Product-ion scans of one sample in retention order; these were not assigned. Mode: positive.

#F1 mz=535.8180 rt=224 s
[133.087:100]
[144.080:47]
[166.091:16]
[177.111:78]
[188.105:20]
[221.138:12]
[265.166:27]
[283.185:16]
[347.168:13]
[481.264:21]

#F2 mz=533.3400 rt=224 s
[124.082:20]
[133.087:97]
[142.089:14]
[144.075:68]
[155.100:27]
[166.095:12]
[177.112:100]
[221.140:37]
[305.156:15]
[419.224:18]

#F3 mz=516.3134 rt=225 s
[124.086:20]
[131.067:15]
[133.086:100]
[144.045:16]
[177.111:30]
[221.140:20]
[260.199:17]
[303.118:17]
[404.108:21]
[422.227:16]

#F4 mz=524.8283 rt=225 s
[117.094:13]
[133.088:100]
[146.092:15]
[177.116:61]
[178.115:19]
[179.113:15]
[193.016:13]
[221.027:15]
[429.144:14]
[462.837:15]

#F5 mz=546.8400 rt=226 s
[102.068:32]
[113.056:15]
[115.070:14]
[133.086:100]
[146.098:12]
[176.083:12]
[177.111:58]
[221.138:19]
[239.147:21]
[502.535:12]

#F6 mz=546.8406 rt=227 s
[102.068:16]
[131.071:10]
[133.085:100]
[134.092:11]
[168.105:13]
[177.113:62]
[304.152:12]
[380.064:11]
[415.246:9]
[461.869:10]

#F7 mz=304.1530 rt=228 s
[119.053:10]
[135.081:12]
[156.138:9]
[178.047:15]
[181.052:9]
[193.013:21]
[211.024:12]
[220.132:11]
[302.097:14]
[304.152:100]

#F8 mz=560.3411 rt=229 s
[124.085:15]
[133.088:100]
[135.106:18]
[138.046:16]
[177.114:15]
[223.137:15]
[247.145:17]
[405.013:15]
[472.241:15]
[486.715:17]

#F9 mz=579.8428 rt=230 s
[124.080:27]
[131.070:22]
[133.086:100]
[155.099:27]
[177.113:70]
[199.093:18]
[199.123:17]
[221.140:18]
[243.122:18]
[559.356:17]

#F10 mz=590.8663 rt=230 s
[102.068:24]
[124.081:18]
[133.086:100]
[133.171:12]
[134.094:14]
[175.105:12]
[177.113:43]
[199.126:11]
[219.123:13]
[283.182:12]

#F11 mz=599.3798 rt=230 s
[133.088:67]
[135.105:13]
[146.088:13]
[177.111:100]
[203.130:13]
[210.126:12]
[221.140:40]
[242.976:13]
[558.006:12]
[591.865:12]

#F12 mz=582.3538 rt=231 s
[102.068:38]
[133.085:100]
[166.084:17]
[177.113:31]
[207.119:18]
[210.116:17]
[221.123:19]
[425.244:15]
[558.000:17]
[558.047:16]

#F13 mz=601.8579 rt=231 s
[102.069:39]
[123.086:18]
[133.084:100]
[134.090:20]
[146.094:23]
[177.118:85]
[178.111:18]
[199.128:18]
[221.154:21]
[234.162:24]

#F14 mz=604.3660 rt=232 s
[102.071:7]
[113.059:11]
[124.081:9]
[127.986:8]
[131.070:10]
[133.086:100]
[177.112:47]
[188.103:9]
[199.124:7]
[265.170:8]

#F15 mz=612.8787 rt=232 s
[133.084:100]
[144.078:27]
[177.114:80]
[199.118:16]
[221.136:21]
[232.134:21]
[307.186:15]
[469.507:18]
[509.882:16]
[568.812:15]

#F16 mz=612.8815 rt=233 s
[133.086:100]
[177.111:39]
[199.124:19]
[254.007:15]
[300.079:24]
[446.122:17]
[449.866:17]
[466.333:17]
[552.202:14]
[604.650:20]

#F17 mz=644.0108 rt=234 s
[102.070:21]
[115.079:15]
[133.087:100]
[134.086:22]
[177.114:49]
[178.119:16]
[221.139:14]
[479.252:16]
[602.023:39]
[644.009:40]

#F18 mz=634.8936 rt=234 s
[133.087:100]
[144.080:15]
[166.089:13]
[175.095:13]
[177.111:84]
[221.144:43]
[237.133:12]
[265.164:20]
[532.749:12]
[622.029:15]

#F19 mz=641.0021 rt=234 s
[133.086:100]
[177.113:44]
[238.163:25]
[511.038:19]
[559.098:24]
[601.967:22]
[602.025:99]
[603.024:36]
[604.025:21]
[641.004:26]

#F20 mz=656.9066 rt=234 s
[131.080:11]
[133.086:100]
[144.077:13]
[155.100:11]
[177.111:36]
[199.129:18]
[221.137:24]
[284.182:12]
[436.846:14]
[485.283:11]

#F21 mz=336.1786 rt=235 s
[105.073:10]
[116.097:11]
[149.140:10]
[153.108:14]
[165.072:14]
[210.073:100]
[210.118:11]
[211.080:18]
[241.073:10]
[336.177:73]

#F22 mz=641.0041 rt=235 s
[133.087:36]
[133.114:14]
[177.115:31]
[219.076:13]
[347.030:16]
[377.124:15]
[460.227:13]
[571.220:12]
[602.018:100]
[603.027:27]

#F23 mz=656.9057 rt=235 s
[102.067:27]
[113.061:22]
[131.071:21]
[133.087:67]
[155.098:26]
[175.098:37]
[177.113:100]
[221.138:53]
[243.150:20]
[265.169:30]

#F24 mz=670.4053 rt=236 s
[133.087:25]
[177.114:16]
[540.011:5]
[622.030:100]
[622.115:4]
[623.038:32]

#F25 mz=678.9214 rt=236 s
[133.087:100]
[166.098:11]
[177.112:44]
[221.138:26]
[222.081:9]
[229.163:10]
[295.688:8]
[364.126:9]
[437.239:9]
[569.322:8]

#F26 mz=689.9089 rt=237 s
[133.086:100]
[134.092:21]
[135.096:22]
[145.078:25]
[177.111:78]
[178.117:35]
[221.138:49]
[602.035:26]
[622.074:19]
[689.910:30]

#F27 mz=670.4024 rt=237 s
[133.087:12]
[622.029:100]
[623.033:35]

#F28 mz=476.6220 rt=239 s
[124.078:17]
[131.070:17]
[133.084:100]
[177.109:32]
[210.121:15]
[331.163:11]
[355.043:12]
[411.000:13]
[411.367:13]
[438.263:17]

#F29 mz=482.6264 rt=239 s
[112.088:20]
[133.085:100]
[134.088:24]
[146.101:20]
[177.112:84]
[179.130:18]
[221.134:31]
[263.134:24]
[273.070:19]
[437.227:22]

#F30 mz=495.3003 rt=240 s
[133.088:100]
[144.076:19]
[174.084:18]
[177.114:62]
[191.104:24]
[196.063:18]
[221.114:23]
[221.140:67]
[280.929:18]
[463.249:22]

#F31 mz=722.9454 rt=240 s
[133.087:100]
[144.084:15]
[161.083:16]
[177.109:44]
[188.105:16]
[221.135:29]
[410.154:16]
[445.092:15]
[622.036:22]
[666.073:15]

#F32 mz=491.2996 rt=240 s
[115.078:11]
[124.080:21]
[132.068:9]
[133.087:100]
[137.067:11]
[144.076:14]
[170.057:9]
[177.114:30]
[196.090:12]
[339.243:13]

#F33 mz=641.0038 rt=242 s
[172.890:8]
[251.086:10]
[434.875:8]
[496.600:9]
[533.292:9]
[582.023:9]
[601.977:13]
[602.021:100]
[603.025:13]
[637.989:8]

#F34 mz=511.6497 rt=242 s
[133.086:100]
[134.091:47]
[177.116:57]
[188.102:21]
[199.088:30]
[221.143:30]
[309.196:26]
[393.218:42]
[437.142:24]
[437.240:34]

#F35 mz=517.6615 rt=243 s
[115.073:20]
[131.072:20]
[133.085:84]
[166.089:24]
[174.070:33]
[177.114:100]
[184.083:21]
[199.127:29]
[221.140:54]
[415.127:22]

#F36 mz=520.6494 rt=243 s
[102.067:45]
[124.082:30]
[133.085:100]
[142.092:13]
[146.097:18]
[166.075:14]
[175.100:31]
[177.114:61]
[190.121:16]
[221.133:18]

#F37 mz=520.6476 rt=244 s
[124.083:18]
[133.084:100]
[134.090:16]
[146.094:29]
[159.102:38]
[177.110:34]
[222.144:17]
[243.098:16]
[305.136:22]
[339.116:24]

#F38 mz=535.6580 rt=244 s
[102.050:21]
[102.069:13]
[119.084:14]
[124.072:18]
[133.086:100]
[134.084:14]
[143.068:15]
[152.058:16]
[177.104:32]
[283.122:16]

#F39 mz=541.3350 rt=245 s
[102.068:35]
[124.083:17]
[129.085:16]
[133.083:57]
[175.089:17]
[177.114:100]
[188.107:23]
[218.094:17]
[221.138:17]
[309.202:17]

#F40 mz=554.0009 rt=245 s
[102.066:16]
[131.065:12]
[133.086:100]
[144.078:27]
[166.091:12]
[177.069:11]
[177.113:48]
[178.116:14]
[188.106:20]
[525.272:15]

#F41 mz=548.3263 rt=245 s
[102.066:8]
[113.062:12]
[117.094:9]
[124.083:15]
[133.085:100]
[134.089:11]
[159.098:9]
[177.115:48]
[221.139:10]
[265.166:9]

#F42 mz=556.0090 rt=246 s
[102.066:13]
[133.087:100]
[144.074:14]
[166.091:11]
[177.113:57]
[210.120:14]
[219.131:15]
[221.137:27]
[349.185:12]
[375.205:11]

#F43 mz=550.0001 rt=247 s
[102.067:23]
[124.085:69]
[133.087:100]
[155.098:32]
[170.052:24]
[177.116:73]
[178.119:40]
[240.108:25]
[374.163:37]
[523.040:29]

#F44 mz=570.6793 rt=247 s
[111.071:25]
[124.080:18]
[133.085:89]
[134.091:21]
[144.079:28]
[166.094:19]
[175.098:15]
[177.113:100]
[349.183:13]
[437.234:22]

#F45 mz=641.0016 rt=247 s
[161.011:16]
[187.092:18]
[372.880:15]
[518.001:17]
[518.721:13]
[602.015:100]
[603.020:17]
[622.034:13]
[624.301:14]
[640.996:21]

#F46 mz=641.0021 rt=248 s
[174.075:17]
[254.065:14]
[258.107:13]
[330.996:11]
[522.016:14]
[581.998:14]
[602.016:100]
[608.216:17]
[622.035:11]
[637.992:12]

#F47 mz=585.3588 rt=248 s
[133.086:100]
[144.078:16]
[155.099:20]
[177.114:30]
[179.115:13]
[188.112:14]
[199.123:22]
[221.142:28]
[305.136:48]
[558.007:43]

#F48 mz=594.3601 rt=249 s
[102.069:17]
[113.059:7]
[124.083:13]
[131.074:11]
[133.086:100]
[133.178:6]
[146.092:6]
[157.083:5]
[177.114:31]
[221.140:13]

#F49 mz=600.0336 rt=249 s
[124.081:12]
[133.085:100]
[134.090:16]
[144.077:16]
[155.099:15]
[166.092:15]
[177.112:66]
[178.114:16]
[221.140:16]
[309.187:21]

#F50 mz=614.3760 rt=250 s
[102.069:10]
[131.073:12]
[133.087:100]
[155.099:15]
[177.113:58]
[179.129:13]
[292.136:9]
[459.305:10]
[479.246:10]
[551.297:13]

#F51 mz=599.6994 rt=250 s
[117.090:25]
[133.085:100]
[134.087:20]
[144.079:35]
[175.095:22]
[177.113:66]
[283.172:25]
[384.148:29]
[540.496:22]
[558.028:27]

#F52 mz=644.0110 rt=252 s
[102.067:30]
[113.061:19]
[133.086:100]
[177.113:27]
[221.140:19]
[283.177:18]
[582.025:23]
[602.018:17]
[639.980:11]
[644.006:20]

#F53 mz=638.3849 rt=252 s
[124.080:27]
[133.087:85]
[134.088:11]
[144.080:9]
[166.091:11]
[174.083:9]
[177.113:100]
[199.128:14]
[221.140:37]
[602.029:18]

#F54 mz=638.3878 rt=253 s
[111.072:13]
[133.085:100]
[177.116:25]
[219.121:14]
[260.148:10]
[265.172:18]
[313.205:10]
[559.857:16]
[602.023:49]
[619.978:11]

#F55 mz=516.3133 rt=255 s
[102.070:38]
[130.042:14]
[130.066:13]
[133.087:100]
[144.078:13]
[161.096:14]
[177.113:52]
[189.045:13]
[381.130:13]
[483.261:15]

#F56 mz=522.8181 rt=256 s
[124.084:52]
[131.057:18]
[133.085:100]
[134.092:28]
[141.070:21]
[152.075:30]
[177.114:81]
[221.146:40]
[263.145:17]
[450.190:17]

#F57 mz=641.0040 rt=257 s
[133.083:23]
[133.128:26]
[164.080:29]
[251.154:25]
[303.330:29]
[433.197:24]
[497.053:24]
[602.027:100]
[603.021:46]
[622.026:28]

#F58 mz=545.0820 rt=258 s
[102.068:41]
[110.075:12]
[117.091:12]
[133.086:100]
[154.053:12]
[166.079:12]
[171.153:12]
[177.110:32]
[196.086:12]
[351.221:16]

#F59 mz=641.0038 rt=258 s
[192.034:23]
[250.113:21]
[457.996:21]
[480.980:22]
[504.268:19]
[560.565:20]
[582.018:18]
[602.020:100]
[603.038:19]
[603.958:18]

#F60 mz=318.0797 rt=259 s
[182.004:2]
[201.021:2]
[214.203:2]
[252.147:2]
[264.031:2]
[282.100:10]
[283.107:21]
[284.114:3]
[290.055:2]
[318.080:100]

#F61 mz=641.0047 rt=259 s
[125.059:21]
[133.087:51]
[243.089:23]
[304.951:23]
[357.199:28]
[538.027:18]
[580.257:20]
[588.828:29]
[602.014:100]
[603.020:25]

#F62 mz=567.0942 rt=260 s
[102.067:17]
[133.088:100]
[174.068:20]
[177.110:43]
[178.115:21]
[210.118:26]
[236.067:19]
[271.142:20]
[335.187:16]
[477.011:18]

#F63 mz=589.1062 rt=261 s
[124.080:15]
[131.071:10]
[133.088:100]
[134.091:14]
[144.078:21]
[155.101:10]
[177.111:71]
[179.131:8]
[221.139:34]
[558.027:11]

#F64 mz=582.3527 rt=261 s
[102.068:37]
[124.077:85]
[130.048:38]
[133.086:76]
[146.099:46]
[177.116:100]
[179.027:28]
[219.118:29]
[221.140:32]
[265.163:38]

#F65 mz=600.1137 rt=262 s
[102.059:14]
[124.082:19]
[131.071:13]
[133.086:100]
[146.097:15]
[161.064:9]
[177.112:51]
[221.138:16]
[265.161:13]
[463.249:8]

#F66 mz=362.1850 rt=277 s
[185.009:100]
[203.021:86]
[207.076:13]
[221.030:49]
[237.116:10]
[248.117:56]
[257.120:39]
[267.095:14]
[270.966:10]
[285.102:25]

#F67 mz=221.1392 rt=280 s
[140.998:13]
[142.029:11]
[170.967:10]
[189.052:12]
[191.003:24]
[203.022:20]
[203.111:12]
[206.024:16]
[207.033:100]
[209.016:12]

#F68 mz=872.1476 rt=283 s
[133.087:35]
[177.112:21]
[251.125:100]
[359.004:11]
[448.006:13]
[562.974:10]
[569.936:10]
[614.825:10]
[644.018:38]
[669.390:11]

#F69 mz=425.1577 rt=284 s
[202.105:12]
[203.021:16]
[211.033:10]
[231.033:9]
[289.001:10]
[329.090:10]
[366.955:10]
[372.188:9]
[423.139:10]
[425.157:100]

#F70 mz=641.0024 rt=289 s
[133.090:27]
[137.030:17]
[229.155:21]
[427.138:19]
[441.257:20]
[471.128:22]
[480.512:20]
[581.443:24]
[602.025:100]
[619.997:24]

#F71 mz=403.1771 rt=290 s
[117.964:10]
[119.049:100]
[147.053:11]
[158.971:14]
[161.107:15]
[226.826:11]
[275.178:10]
[340.025:14]
[370.265:11]
[381.206:10]

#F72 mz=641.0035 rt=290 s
[174.073:36]
[177.113:41]
[203.070:32]
[210.117:45]
[221.141:32]
[441.118:37]
[493.026:40]
[539.998:32]
[602.025:100]
[631.008:36]

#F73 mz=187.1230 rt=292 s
[98.968:6]
[107.049:9]
[132.081:7]
[146.105:11]
[159.093:100]
[172.096:5]
[187.125:53]

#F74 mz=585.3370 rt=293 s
[115.039:14]
[123.081:6]
[159.066:12]
[202.108:13]
[216.123:100]
[217.128:5]
[371.218:24]
[538.337:6]
[558.023:10]
[585.338:6]

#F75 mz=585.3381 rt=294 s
[159.068:8]
[202.110:20]
[216.122:100]
[269.022:6]
[324.218:11]
[371.219:15]
[413.979:6]
[558.019:38]
[559.011:8]
[585.335:16]

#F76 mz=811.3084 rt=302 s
[133.089:6]
[307.152:8]
[409.164:24]
[410.050:6]
[410.161:9]
[421.248:7]
[425.134:100]
[425.270:11]
[426.137:13]
[427.139:18]

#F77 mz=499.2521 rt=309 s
[98.990:7]
[131.059:10]
[163.036:8]
[164.085:7]
[275.116:7]
[348.081:8]
[425.189:7]
[464.081:7]
[469.306:8]
[499.254:100]

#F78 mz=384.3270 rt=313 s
[105.064:19]
[117.066:18]
[119.016:21]
[143.083:20]
[145.102:22]
[154.931:18]
[159.062:26]
[164.924:18]
[221.082:22]
[384.323:100]

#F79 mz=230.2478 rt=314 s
[101.030:14]
[128.140:18]
[148.090:14]
[151.036:11]
[163.034:16]
[168.921:17]
[212.237:53]
[213.194:6]
[213.233:11]
[230.250:100]

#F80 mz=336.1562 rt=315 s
[95.087:19]
[120.082:15]
[124.114:50]
[136.052:100]
[147.093:18]
[202.170:13]
[274.189:14]
[275.124:15]
[314.210:14]
[320.953:19]

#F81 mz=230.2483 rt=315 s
[116.983:9]
[117.957:15]
[123.079:14]
[148.088:9]
[175.020:11]
[189.033:14]
[212.238:38]
[228.279:14]
[230.245:100]

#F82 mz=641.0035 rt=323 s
[146.096:19]
[181.104:16]
[185.085:17]
[422.404:16]
[437.177:100]
[438.188:23]
[442.508:18]
[559.281:16]
[593.390:16]
[602.013:48]

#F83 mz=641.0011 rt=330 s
[145.089:27]
[155.012:23]
[176.091:23]
[245.029:23]
[283.181:24]
[313.292:31]
[313.345:24]
[475.918:22]
[602.031:100]
[609.094:22]

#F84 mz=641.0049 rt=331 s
[118.037:20]
[123.050:21]
[134.090:22]
[179.132:21]
[265.131:21]
[293.207:24]
[383.191:32]
[415.261:24]
[464.031:21]
[602.003:100]

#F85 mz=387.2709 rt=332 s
[135.123:11]
[136.921:7]
[162.115:8]
[190.955:8]
[192.092:8]
[215.090:8]
[279.161:7]
[327.138:9]
[331.127:16]
[387.268:100]

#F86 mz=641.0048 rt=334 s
[155.073:32]
[168.011:32]
[279.150:28]
[313.267:62]
[349.131:28]
[368.027:31]
[382.163:32]
[395.002:33]
[602.034:100]
[603.080:31]

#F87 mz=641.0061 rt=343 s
[120.969:21]
[207.096:27]
[259.086:18]
[313.267:100]
[314.279:36]
[319.216:33]
[385.255:24]
[483.149:21]
[595.330:32]
[602.008:29]

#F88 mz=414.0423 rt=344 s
[118.065:19]
[162.019:52]
[279.076:100]
[280.080:17]

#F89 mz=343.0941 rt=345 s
[119.049:10]
[127.012:14]
[135.110:9]
[162.022:11]
[188.159:10]
[196.128:10]
[261.015:100]
[262.015:10]
[279.142:11]
[282.285:22]

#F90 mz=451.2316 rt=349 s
[100.113:13]
[106.064:18]
[132.048:15]
[315.081:11]
[324.207:36]
[350.190:18]
[351.192:10]
[353.251:90]
[354.249:16]
[451.234:100]

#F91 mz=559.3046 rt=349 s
[123.044:11]
[194.120:18]
[219.049:15]
[232.081:13]
[304.253:11]
[306.144:12]
[332.264:12]
[417.270:12]
[435.284:100]
[436.286:33]

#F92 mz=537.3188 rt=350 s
[106.051:24]
[119.051:25]
[157.061:27]
[158.058:15]
[175.073:31]
[239.233:18]
[296.261:13]
[308.257:100]
[309.264:42]
[413.313:35]

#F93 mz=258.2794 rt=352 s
[95.088:12]
[107.085:13]
[109.105:13]
[109.118:12]
[121.028:14]
[151.117:10]
[201.010:11]
[215.085:10]
[240.272:18]
[258.280:100]

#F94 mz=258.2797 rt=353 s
[128.146:18]
[132.083:12]
[142.161:12]
[161.134:12]
[163.119:15]
[167.074:37]
[199.154:14]
[201.203:10]
[240.277:27]
[258.280:100]

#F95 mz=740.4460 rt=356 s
[129.056:22]
[130.935:17]
[169.106:19]
[265.945:18]
[324.218:21]
[371.214:100]
[372.218:19]
[556.974:20]
[737.483:18]
[738.484:19]

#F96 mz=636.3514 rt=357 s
[115.022:20]
[133.033:27]
[135.080:17]
[179.036:25]
[221.078:40]
[256.268:100]
[277.066:25]
[401.014:16]
[403.245:17]
[425.851:16]

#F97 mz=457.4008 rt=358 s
[114.054:16]
[116.071:76]
[129.059:11]
[147.067:13]
[158.083:18]
[313.279:21]
[380.317:44]
[398.333:47]
[399.320:16]
[457.400:100]

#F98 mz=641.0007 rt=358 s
[101.049:29]
[221.086:27]
[246.040:31]
[291.127:27]
[333.200:38]
[341.233:29]
[419.146:30]
[483.276:28]
[602.023:100]
[641.006:39]

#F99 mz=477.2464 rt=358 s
[140.998:18]
[149.129:20]
[150.065:18]
[184.029:19]
[201.161:16]
[279.157:21]
[344.263:18]
[379.190:16]
[397.192:45]
[477.250:100]

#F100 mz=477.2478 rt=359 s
[105.070:10]
[121.066:7]
[131.063:7]
[313.279:10]
[353.261:8]
[397.184:23]
[398.195:9]
[433.231:14]
[433.272:7]
[477.249:100]

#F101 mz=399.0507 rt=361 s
[115.960:6]
[165.021:8]
[167.035:10]
[218.083:45]
[219.085:7]
[264.089:100]
[265.089:16]
[266.095:6]
[296.297:14]
[297.301:7]

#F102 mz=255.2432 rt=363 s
[130.160:100]
[131.166:14]
[147.067:5]
[153.093:5]
[156.094:6]
[172.028:4]
[173.165:7]
[200.133:5]
[239.082:6]
[255.239:16]

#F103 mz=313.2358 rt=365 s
[121.097:11]
[137.133:11]
[150.083:11]
[178.072:11]
[183.114:9]
[198.196:14]
[221.090:11]
[223.112:13]
[227.143:15]
[313.234:100]

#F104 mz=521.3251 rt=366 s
[113.070:77]
[133.062:19]
[159.075:24]
[184.073:36]
[229.085:21]
[280.269:29]
[284.208:20]
[308.259:100]
[341.215:22]
[397.310:22]

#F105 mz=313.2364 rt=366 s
[97.065:13]
[103.050:15]
[105.033:22]
[119.094:21]
[149.072:21]
[150.059:17]
[177.126:16]
[184.135:17]
[205.063:19]
[313.235:100]

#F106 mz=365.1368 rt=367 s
[121.096:17]
[168.004:16]
[175.143:14]
[202.111:19]
[250.944:14]
[293.159:20]
[311.177:14]
[336.232:16]
[359.266:16]
[365.136:100]

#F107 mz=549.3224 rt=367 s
[114.036:15]
[133.037:14]
[145.110:16]
[160.042:20]
[179.037:17]
[256.266:100]
[257.269:26]
[277.217:16]
[311.090:15]
[466.185:15]

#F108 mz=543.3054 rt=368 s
[173.023:28]
[201.027:20]
[389.267:11]
[410.270:14]
[421.224:12]
[438.265:20]
[456.280:47]
[457.282:15]
[525.286:13]
[543.303:100]

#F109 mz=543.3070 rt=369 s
[173.024:19]
[173.048:8]
[199.052:7]
[435.279:26]
[438.262:31]
[439.263:13]
[456.271:44]
[457.279:24]
[458.294:13]
[543.306:100]

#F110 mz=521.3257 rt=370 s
[123.118:10]
[133.030:22]
[150.057:17]
[157.062:18]
[179.035:28]
[184.072:10]
[256.264:100]
[257.265:27]
[389.292:10]
[398.271:11]

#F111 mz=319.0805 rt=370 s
[127.055:13]
[128.061:12]
[145.066:18]
[147.021:5]
[147.061:5]
[155.063:100]
[156.066:9]

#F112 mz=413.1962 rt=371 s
[136.918:15]
[149.018:10]
[173.937:17]
[179.103:16]
[255.236:13]
[273.269:15]
[278.099:38]
[349.130:10]
[372.160:10]
[413.195:100]

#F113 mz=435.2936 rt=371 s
[101.100:15]
[105.072:11]
[127.077:12]
[155.071:100]
[156.072:12]
[163.135:16]
[173.082:13]
[197.086:12]
[217.109:11]
[261.125:17]

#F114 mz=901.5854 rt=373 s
[213.086:28]
[215.142:27]
[312.292:61]
[340.285:63]
[341.293:28]
[469.327:60]
[552.370:68]
[570.388:37]
[665.451:100]
[666.454:39]

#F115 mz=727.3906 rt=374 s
[139.075:9]
[163.083:8]
[235.792:9]
[365.132:21]
[366.137:9]
[383.173:18]
[384.228:9]
[686.394:9]
[725.317:8]
[727.393:100]

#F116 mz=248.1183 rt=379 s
[139.003:11]
[141.022:16]
[157.023:13]
[159.036:41]
[166.998:36]
[168.005:20]
[185.011:100]
[203.022:58]
[203.144:13]
[221.036:51]

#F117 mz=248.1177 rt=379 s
[125.093:37]
[143.025:21]
[159.031:35]
[163.106:28]
[167.009:34]
[185.009:100]
[203.023:75]
[204.028:30]
[205.091:20]
[228.110:20]

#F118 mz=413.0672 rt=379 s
[149.025:12]
[190.090:7]
[232.096:32]
[233.098:8]
[278.104:100]
[279.105:17]

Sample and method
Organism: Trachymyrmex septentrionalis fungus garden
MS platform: maXis
Sample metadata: extract: DCM:MeOH 2:1; method: C18 UHPLC, maXis Q-TOF ESI; material: fungus garden
Data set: 20180213 NSF FGA metadata MassIVE
